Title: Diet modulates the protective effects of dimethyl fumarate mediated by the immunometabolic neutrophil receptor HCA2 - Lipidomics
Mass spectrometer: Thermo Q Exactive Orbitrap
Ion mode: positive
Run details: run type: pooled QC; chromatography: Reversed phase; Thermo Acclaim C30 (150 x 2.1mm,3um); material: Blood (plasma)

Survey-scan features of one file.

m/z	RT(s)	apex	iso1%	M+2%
814.569	589	8.8e5	58	-
849.540	589	7.1e5	-	-
1659.135	589	6.9e5	69	-
856.545	589	3.6e5	-	-
874.554	592	4.3e6	-	-
714.540	592	4.8e5	-	-
828.548	592	4.3e5	-	-
979.556	592	3.3e5	76	-
822.599	595	4.8e6	52	16
880.591	595	4.0e6	56	17
829.618	595	3.7e6	45	15
885.546	595	2.8e6	-	-
886.552	595	2.6e6	-	-
863.563	595	1.9e6	44	-
907.528	595	1.7e6	-	-
975.518	595	7.2e5	-	-
804.612	595	5.7e5	42	-
864.524	595	4.9e5	-	-
1047.543	595	2.1e5	-	-
739.650	595	2.1e5	-	-
570.547	597	4.6e6	40	-
1438.041	597	2.1e6	-	-
1416.057	597	1.0e6	76	-
1447.031	597	9.6e5	88	48
812.542	597	7.1e5	-	-
1473.048	597	4.9e5	59	59
851.519	597	3.7e5	-	-
706.538	597	2.3e5	-	-
726.462	600	4.7e6	47	14
1384.948	600	4.6e6	99	49
721.506	600	4.4e6	-	-
2007.377	600	3.5e6	42	-
439.203	600	3.2e6	28	-
718.575	600	2.8e6	46	12
1370.956	600	2.6e6	87	41
766.537	600	2.3e6	37	-
667.443	600	1.7e6	62	-
736.541	600	1.6e6	71	14
1197.878	600	1.1e6	87	39
383.140	600	1.0e6	-	-
327.077	600	9.3e5	-	-
755.530	600	8.3e5	-	-
1398.993	600	7.3e5	-	-
1383.951	600	6.7e5	-	-
734.551	600	6.7e5	-	-
611.385	600	6.6e5	45	-
555.322	600	6.5e5	-	-
694.494	600	6.4e5	-	-
844.622	600	6.0e5	53	-
710.560	600	4.7e5	-	-
625.518	600	4.3e5	-	-
496.239	600	2.8e5	-	-
743.543	600	2.5e5	-	-
823.516	600	2.2e5	-	-
708.511	603	4.0e6	51	12
651.535	603	2.1e6	47	-
867.584	603	1.4e6	50	-
750.544	603	1.2e6	-	-
753.423	603	9.6e5	-	-
767.628	603	8.8e5	-	-
1356.942	603	8.0e5	-	-
872.540	603	5.3e5	64	-
685.496	603	4.8e5	-	-
687.494	603	4.2e5	-	-
609.523	603	4.0e5	-	-
256.299	603	3.0e5	-	-
569.541	603	2.8e5	-	-
615.534	603	2.4e5	-	-
821.411	603	2.4e5	-	-
792.552	603	2.2e5	-	-
886.630	605	6.3e5	54	-
682.537	605	2.3e5	-	-
1159.844	608	3.8e6	-	-
858.559	608	1.3e6	46	-
764.558	608	1.1e6	43	-
1458.013	608	7.5e5	-	-
740.557	608	4.3e5	42	-
916.523	608	2.5e5	-	-
724.528	611	2.7e6	49	-
862.555	611	2.3e6	-	-
884.576	611	9.5e5	-	-
561.449	611	5.3e5	-	-
930.543	611	5.2e5	-	-
879.543	611	4.0e5	-	-
852.523	611	3.4e5	-	-
1066.518	611	2.9e5	-	-
773.663	611	2.3e5	-	-
999.533	611	1.7e5	-	-
830.531	611	1.5e5	-	-
497.396	614	2.0e6	-	-
942.540	614	1.0e6	68	-
1578.181	614	9.1e5	87	55
1557.167	614	7.5e5	-	-
1552.167	614	6.9e5	115	-
1078.517	614	4.3e5	-	-
577.519	617	1.2e6	54	-
822.541	617	1.1e6	59	-
891.543	617	9.1e5	64	-
864.523	617	9.0e5	-	-
1010.530	617	8.7e5	-	-
785.664	617	7.6e5	-	-
888.568	617	6.3e5	-	-
968.560	617	5.8e5	-	-
1582.180	617	4.7e5	112	52
785.528	617	4.6e5	-	-
866.524	617	3.4e5	-	-
1036.544	617	2.3e5	-	-
877.562	617	2.2e5	-	-
869.649	617	2.1e5	-	-
1620.186	621	3.0e6	50	-
900.569	621	2.1e6	56	20
1602.177	621	9.1e5	80	64
821.584	621	8.6e5	-	-
889.573	621	8.1e5	-	-
1640.158	624	3.9e6	91	68
872.555	624	2.8e6	60	-
1644.193	624	2.6e6	94	53
992.559	624	1.7e6	56	-
560.501	624	1.4e6	-	-
653.551	624	1.4e6	-	-
906.605	624	1.3e6	65	-
882.596	624	1.2e6	58	-
1223.867	624	1.2e6	88	-
833.651	624	1.1e6	-	-
914.541	624	9.9e5	52	-
1060.543	624	7.6e5	-	-
1237.377	624	7.4e5	-	-
572.487	624	7.3e5	-	-
577.443	624	7.0e5	-	-
911.562	624	6.7e5	-	-
1198.858	624	4.0e5	-	-
820.621	627	3.7e6	-	-
1590.145	627	3.4e6	107	-
824.539	627	2.9e6	52	-
757.621	627	1.5e6	-	-
1660.144	627	1.3e6	-	-
1658.132	627	8.3e5	84	-
772.526	627	7.8e5	-	-
1600.160	627	7.6e5	-	-
792.588	631	3.9e6	44	-
1566.140	631	2.3e6	119	-
848.537	631	2.2e6	49	-
826.557	631	2.1e6	-	-
1684.143	631	9.5e5	-	-
819.573	631	8.3e5	-	-
841.526	631	7.9e5	-	-
1586.133	634	4.7e6	92	51
1530.136	634	3.1e6	-	-
563.467	634	2.8e6	-	-
1608.116	634	2.6e6	112	-
1579.650	634	2.3e6	-	-
1199.362	634	2.3e6	122	-
1149.348	634	1.8e6	124	-
918.541	634	1.8e6	-	-
1630.103	634	1.8e6	91	-
1174.859	634	1.2e6	-	-
1528.159	634	9.4e5	-	-
1633.124	634	6.4e5	-	-
986.531	634	6.1e5	-	-
822.598	637	4.5e6	53	-
798.541	637	3.8e6	54	-
1576.134	637	3.8e6	170	-
1152.367	637	3.5e6	-	-
771.574	637	2.6e6	107	-
1533.159	637	2.6e6	-	-
1959.438	637	2.1e6	-	-
1959.939	637	1.9e6	-	-
1990.923	637	1.8e6	-	-
2327.736	637	1.8e6	113	-
1230.345	637	1.6e6	163	-
1192.335	637	1.6e6	-	-
2370.711	637	1.5e6	-	-
1201.828	637	1.3e6	-	-
1678.118	637	1.3e6	-	-
1573.629	637	1.3e6	-	-
1688.073	637	1.0e6	81	-
1613.645	637	9.6e5	-	-
783.066	640	3.8e6	-	-
1935.439	640	3.8e6	109	-
1555.150	640	3.5e6	169	-
1196.351	640	3.2e6	114	32
1164.870	640	2.4e6	-	-
760.698	640	2.4e6	-	-
1589.643	640	1.9e6	-	-
1610.632	640	1.9e6	93	-
760.452	640	1.7e6	-	-
1970.433	640	1.5e6	-	-
1948.947	640	1.4e6	125	-
723.494	640	1.4e6	-	-
840.523	640	1.2e6	-	-
867.542	640	1.1e6	-	-
1554.156	640	9.9e5	-	-
864.567	640	9.7e5	-	-
1541.130	640	9.1e5	-	-
1982.434	640	8.4e5	-	-
1264.335	640	7.8e5	-	-
1568.661	643	2.3e6	-	-
1480.888	643	1.7e6	-	-
1209.354	643	1.7e6	-	-
1584.114	643	1.6e6	122	-
1624.139	643	1.1e6	-	-
1205.845	643	9.5e5	-	-
1200.873	647	4.3e6	-	-
1187.362	647	4.1e6	169	-
1580.658	647	3.6e6	92	-
1581.162	647	3.3e6	101	-
783.635	647	3.1e6	50	-
1638.150	647	1.6e6	91	-
1602.145	647	1.5e6	-	-
1972.447	647	1.3e6	-	-
1562.137	647	1.2e6	-	-
2403.755	650	4.7e6	-	-
1606.172	650	4.2e6	112	-
1997.960	650	3.6e6	-	-
819.583	650	3.2e6	58	96
757.624	650	2.9e6	59	-
1593.662	650	2.9e6	-	-
1651.661	650	2.6e6	49	-
1613.146	650	2.6e6	83	66
1605.170	650	2.5e6	-	-
1652.166	650	2.1e6	-	-
1634.135	650	1.6e6	135	-
2044.960	650	1.6e6	-	-
2009.961	650	1.6e6	177	-
2045.458	650	1.3e6	-	-
1659.150	650	1.0e6	-	-
795.610	653	4.8e6	-	-
1630.676	653	4.5e6	157	-
2428.767	653	4.5e6	-	-
1619.680	653	3.8e6	-	-
1676.668	653	3.7e6	121	-
1225.376	653	3.4e6	137	-
2451.762	653	3.2e6	193	-
1647.653	653	2.9e6	84	-
2046.972	653	2.8e6	274	-
1276.854	653	2.4e6	-	-
1649.147	653	2.1e6	44	-
2056.958	653	1.8e6	-	-
1664.671	653	1.7e6	113	-
815.614	653	1.7e6	-	-
1635.659	653	1.6e6	190	-
1277.349	653	1.6e6	-	-
2069.962	653	1.4e6	-	-
2051.944	653	1.4e6	95	-
2069.468	653	1.3e6	-	-
1246.362	653	1.1e6	138	-
1711.664	653	1.1e6	284	-
773.506	653	1.1e6	-	-
1681.151	653	9.2e5	-	-
1268.863	653	7.3e5	-	-
1690.151	653	6.0e5	-	-
1710.161	657	5.0e6	105	62
820.619	657	4.2e6	55	-
2081.967	657	3.3e6	77	-
833.081	657	3.1e6	-	-
1271.376	657	2.6e6	154	-
1686.157	657	2.4e6	-	-
1666.161	657	1.8e6	65	-
1673.151	657	1.6e6	-	-
1305.870	657	1.4e6	-	-
1671.149	657	1.4e6	83	-
1673.662	657	1.4e6	-	-
1685.162	657	1.2e6	-	-
1671.658	657	1.1e6	109	-
1280.860	657	1.0e6	-	-
1686.658	657	1.0e6	-	-
1778.146	657	7.8e5	150	-
848.553	660	3.8e6	49	-
859.603	660	1.6e6	-	-
1668.188	660	1.4e6	99	-
1259.374	660	7.1e5	194	-
796.617	663	2.1e6	47	-
821.080	663	1.1e6	-	-
2012.978	666	3.0e6	-	-
1675.165	666	3.0e6	117	-
2012.474	666	3.0e6	86	-
1640.667	666	2.6e6	111	-
2405.270	666	2.0e6	214	-
810.091	666	2.0e6	-	-
2045.958	666	1.9e6	-	-
1657.157	666	1.5e6	74	-
1688.166	666	1.4e6	-	-
1646.649	666	1.0e6	-	-
2404.765	670	3.4e6	124	72
2033.963	670	3.2e6	57	-
815.629	670	2.7e6	-	-
1974.967	670	1.9e6	122	-
1611.652	670	1.9e6	-	-
786.763	670	1.8e6	-	-
1248.378	670	1.8e6	-	-
1609.194	670	1.7e6	-	-
748.587	670	1.6e6	-	-
1697.155	670	1.5e6	111	-
1986.459	670	1.1e6	-	-
2426.757	670	1.1e6	-	-
2028.955	670	9.2e5	140	-
2062.454	670	8.7e5	-	-
2067.960	670	8.1e5	-	-
1755.124	670	5.8e5	-	-
2392.269	671	4.8e6	157	-
2383.777	671	4.3e6	-	-
2357.787	671	3.8e6	203	-
1965.492	671	3.8e6	-	-
2414.761	671	3.6e6	87	-
2369.270	671	2.9e6	157	-
2371.778	671	2.9e6	-	-
2414.265	671	2.7e6	130	-
2775.569	671	2.6e6	-	-
787.484	671	2.2e6	-	-
1241.349	671	1.6e6	85	-
1974.468	671	1.6e6	145	-
2367.260	671	1.4e6	-	-
1610.160	671	1.2e6	157	-
1634.154	671	1.1e6	-	-
1639.173	671	7.8e5	-	-
2020.966	674	3.4e6	217	-
2023.469	674	3.3e6	-	-
797.593	674	3.3e6	124	-
2447.750	674	1.8e6	124	105
2016.452	674	1.8e6	126	-
2055.455	674	1.4e6	-	-
749.506	674	1.2e6	65	-
1581.167	674	9.3e5	-	-
1554.145	677	4.5e6	106	65
1628.166	677	4.2e6	161	-
818.603	677	3.8e6	49	-
1662.665	677	2.9e6	308	-
1623.171	677	1.7e6	98	-
1636.666	677	1.5e6	121	-
1243.871	677	1.1e6	157	-
1645.168	677	1.1e6	-	-
1740.111	677	8.3e5	122	-
809.085	680	4.7e6	-	-
627.534	680	3.1e6	57	-
1269.364	680	1.6e6	174	-
1303.860	680	1.5e6	-	-
1576.126	680	1.4e6	-	-
1730.152	680	1.3e6	-	-
1230.865	680	1.1e6	116	-
1653.136	680	8.7e5	-	-
1264.858	680	7.9e5	95	-
1679.149	680	7.3e5	-	-
824.557	683	3.8e6	52	-
605.551	683	2.8e6	41	-
637.554	683	1.5e6	-	-
845.650	683	1.0e6	-	-
820.581	683	8.2e5	58	-
882.603	683	7.5e5	-	-
1189.379	683	6.4e5	-	-
944.559	686	3.1e6	55	-
893.560	686	2.2e6	51	13
799.605	686	1.5e6	-	-
890.588	686	1.2e6	-	-
624.236	686	6.3e5	-	-
958.570	686	5.4e5	49	-
887.566	686	5.2e5	55	-
856.579	686	3.7e5	-	-
892.541	686	3.5e5	-	-
1175.573	686	3.3e5	-	-
866.540	688	2.0e6	55	43
831.638	688	6.9e5	48	-
850.552	688	5.8e5	64	-
1148.525	688	4.4e5	65	-
1154.591	688	1.7e5	-	-
560.298	688	1.5e5	-	-
848.617	691	3.0e6	55	16
1012.546	691	1.5e6	50	17
900.573	691	1.1e6	50	-
827.590	691	1.1e6	50	15
832.547	691	8.0e5	53	-
854.532	691	6.0e5	58	-
934.531	691	5.5e5	61	48
611.542	691	5.5e5	-	-
780.552	691	5.1e5	-	-
870.599	691	4.7e5	-	-
1094.549	691	3.8e5	-	-
771.643	691	3.1e5	51	-
361.273	691	3.1e5	-	-
567.438	691	2.7e5	-	-
1006.526	691	2.6e5	-	-
756.556	691	2.1e5	-	-
1027.565	691	2.0e5	-	-
968.557	691	2.0e5	-	-
1217.512	691	1.9e5	-	-
1080.534	692	8.6e5	60	19
1500.916	692	3.9e5	69	-
786.484	692	2.8e5	-	-
1517.940	692	2.8e5	104	-
517.463	692	2.6e5	-	-
1029.536	692	2.2e5	-	-
990.505	692	1.8e5	-	-
1138.491	692	1.7e5	-	-
639.497	692	1.5e5	-	-
928.545	692	1.1e5	-	-
1002.517	694	3.6e5	75	-
961.551	694	3.4e5	-	-
1162.540	694	2.2e5	-	-
1071.511	694	1.4e5	-	-
870.661	697	4.5e5	-	-
807.574	697	3.6e5	-	-
